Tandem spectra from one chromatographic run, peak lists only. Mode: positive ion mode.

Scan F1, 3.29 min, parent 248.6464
Ion m/z, Int.
223.1542, 10
196.0910, 9
195.0893, 64
178.0624, 33
167.0950, 43
156.0816, 9
150.0687, 12
122.0719, 31
111.0763, 7
110.0749, 100

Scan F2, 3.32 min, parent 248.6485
Ion m/z, Int.
223.1560, 16
195.0881, 54
178.0630, 32
167.0941, 34
156.0814, 11
150.0673, 12
122.0752, 23
120.0822, 10
111.0781, 12
110.0745, 100

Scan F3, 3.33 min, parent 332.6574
Ion m/z, Int.
253.1291, 45
237.1258, 32
235.1156, 40
219.1367, 15
201.1222, 16
192.1014, 31
173.1292, 49
156.0781, 100
136.0775, 48
110.0747, 38

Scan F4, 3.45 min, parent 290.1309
Ion m/z, Int.
267.1071, 23
250.0806, 19
249.0975, 14
239.1169, 15
221.1028, 40
176.0861, 19
166.0629, 13
120.0827, 100
110.0734, 41
103.0570, 16

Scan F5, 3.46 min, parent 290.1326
Ion m/z, Int.
285.1293, 13
267.1060, 28
250.0879, 17
249.0988, 29
221.1033, 39
176.0857, 13
166.0618, 12
120.0812, 100
110.0744, 45
103.0578, 15

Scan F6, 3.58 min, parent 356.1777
Ion m/z, Int.
341.1988, 14
306.1817, 14
294.2453, 12
287.1542, 13
286.1529, 53
278.1848, 15
269.1273, 43
268.1405, 100
240.1439, 24
120.0834, 46

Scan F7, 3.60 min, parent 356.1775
Ion m/z, Int.
323.1863, 21
294.2420, 14
286.1471, 31
269.1219, 70
268.1389, 100
251.1172, 17
240.1415, 18
121.0863, 14
120.0835, 74
114.0683, 23

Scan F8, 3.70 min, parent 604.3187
Ion m/z, Int.
478.2741, 41
387.2231, 100
369.2112, 54
365.1912, 51
337.1961, 58
256.1299, 59
233.1503, 70
228.1357, 39
215.1379, 43
155.0812, 37

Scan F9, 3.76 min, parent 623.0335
Ion m/z, Int.
623.0315, 89
558.0175, 31
540.0051, 100
477.9896, 47
475.9955, 25
455.9854, 22
415.9734, 16
413.9769, 15
393.9713, 26
331.9519, 13

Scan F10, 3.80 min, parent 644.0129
Ion m/z, Int.
644.0057, 40
641.3215, 10
574.2573, 12
573.2495, 12
572.2646, 49
556.2376, 8
555.2625, 24
554.2355, 100
195.0984, 12
114.0731, 11

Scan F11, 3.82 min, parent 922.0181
Ion m/z, Int.
922.0140, 100
789.9793, 5
577.2638, 4
576.2709, 4
565.9563, 2
560.2621, 3
518.2611, 2
478.2519, 3
204.0110, 2
184.0808, 5

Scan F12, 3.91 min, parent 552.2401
Ion m/z, Int.
534.2184, 49
518.2548, 36
500.2375, 40
460.2458, 27
429.2600, 34
427.2460, 44
411.2500, 48
393.2421, 25
335.2340, 46
148.0050, 100

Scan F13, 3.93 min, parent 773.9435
Ion m/z, Int.
516.2968, 11
499.2895, 9
498.2863, 28
481.2785, 13
480.2756, 43
464.2669, 9
463.2686, 30
462.2650, 100
337.2510, 15

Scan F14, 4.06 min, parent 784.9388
Ion m/z, Int.
539.2858, 28
538.2801, 100
520.2718, 23
498.2888, 21
481.2749, 11
480.2744, 32
463.2679, 27
462.2646, 90
337.2520, 16
184.0746, 11

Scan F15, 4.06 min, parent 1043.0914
Ion m/z, Int.
1032.6006, 44
1031.5964, 71
539.2831, 32
538.2781, 100
516.2976, 61
499.2897, 31
498.2866, 89
480.2767, 83
463.2691, 26
462.2657, 76

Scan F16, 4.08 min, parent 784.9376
Ion m/z, Int.
539.2838, 31
538.2805, 100
520.2710, 23
498.2840, 25
481.2803, 11
480.2776, 36
463.2681, 28
462.2641, 93
337.2529, 18
184.0745, 13

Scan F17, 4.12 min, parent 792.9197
Ion m/z, Int.
538.2753, 14
516.2957, 6
500.2145, 13
498.2867, 16
481.2862, 13
480.2737, 35
464.2667, 7
463.2714, 26
462.2636, 100
337.2490, 17

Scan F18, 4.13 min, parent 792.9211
Ion m/z, Int.
554.2433, 10
538.2812, 16
500.2190, 13
498.2873, 19
481.2830, 14
480.2748, 39
464.2673, 10
463.2699, 35
462.2635, 100
337.2520, 19

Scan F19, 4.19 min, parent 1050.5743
Ion m/z, Int.
1032.5889, 19
1031.5959, 36
538.2819, 72
516.2994, 50
499.2917, 24
498.2841, 78
481.2775, 26
480.2785, 72
463.2682, 28
462.2661, 100

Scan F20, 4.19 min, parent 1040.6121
Ion m/z, Int.
1032.5988, 44
1031.5966, 78
539.2837, 37
538.2795, 100
516.2974, 59
499.2901, 31
498.2882, 95
480.2770, 77
463.2686, 29
462.2656, 83

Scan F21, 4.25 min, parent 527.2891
Ion m/z, Int.
520.2677, 39
502.2580, 37
484.2466, 39
463.2717, 29
462.2655, 100
413.2661, 32
395.2542, 25
337.2505, 47
227.1437, 16
148.0059, 47

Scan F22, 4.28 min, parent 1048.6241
Ion m/z, Int.
538.2797, 37
516.2972, 21
499.2871, 11
498.2879, 41
481.2822, 16
480.2760, 50
464.2690, 15
463.2701, 32
462.2664, 100
337.2498, 16

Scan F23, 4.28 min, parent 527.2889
Ion m/z, Int.
520.2659, 22
502.2568, 28
484.2462, 27
463.2688, 28
462.2675, 100
413.2625, 18
395.2522, 16
338.2562, 15
337.2531, 34
148.0065, 29

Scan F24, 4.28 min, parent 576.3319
Ion m/z, Int.
480.2802, 16
463.2666, 23
462.2667, 100
338.2557, 23
337.2530, 41
319.2344, 15
227.1449, 17
213.1658, 10
208.0587, 14
126.0240, 23

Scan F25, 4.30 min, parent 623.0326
Ion m/z, Int.
623.0310, 93
558.0176, 31
540.0063, 100
477.9870, 37
475.9953, 24
455.9876, 21
415.9706, 14
413.9756, 15
393.9695, 22
331.9514, 12

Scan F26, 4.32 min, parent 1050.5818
Ion m/z, Int.
1032.5919, 16
1031.5977, 26
539.2859, 25
538.2784, 100
516.2997, 43
499.2909, 16
498.2860, 55
480.2777, 50
463.2618, 14
462.2663, 42

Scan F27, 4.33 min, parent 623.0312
Ion m/z, Int.
623.0323, 100
558.0165, 35
541.0071, 12
540.0073, 96
477.9893, 39
475.9932, 23
455.9860, 19
415.9701, 13
413.9757, 14
393.9710, 24

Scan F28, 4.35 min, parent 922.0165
Ion m/z, Int.
922.0065, 100
554.2614, 5
554.2279, 4
498.2932, 8
481.2869, 5
480.2738, 10
464.2679, 5
463.2631, 8
462.2697, 36
337.2544, 4

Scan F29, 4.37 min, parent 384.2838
Ion m/z, Int.
384.2788, 41
311.2161, 20
293.2110, 100
275.1981, 25
223.1356, 40
211.1307, 41
193.1219, 57
181.1239, 18
149.0958, 19
139.1108, 19

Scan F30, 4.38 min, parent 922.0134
Ion m/z, Int.
922.0126, 100
560.2517, 4
554.2413, 4
498.2973, 5
498.2654, 4
480.2851, 6
463.2701, 8
462.2542, 15
352.1613, 4
337.2532, 7

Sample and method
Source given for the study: animalia
MS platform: maXis
Preparation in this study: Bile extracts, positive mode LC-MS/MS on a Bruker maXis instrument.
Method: positive mode LC-MS/MS, maXis
Material: bile
Title: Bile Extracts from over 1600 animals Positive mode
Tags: Bile Acids, Animals, Bile Salts
Repository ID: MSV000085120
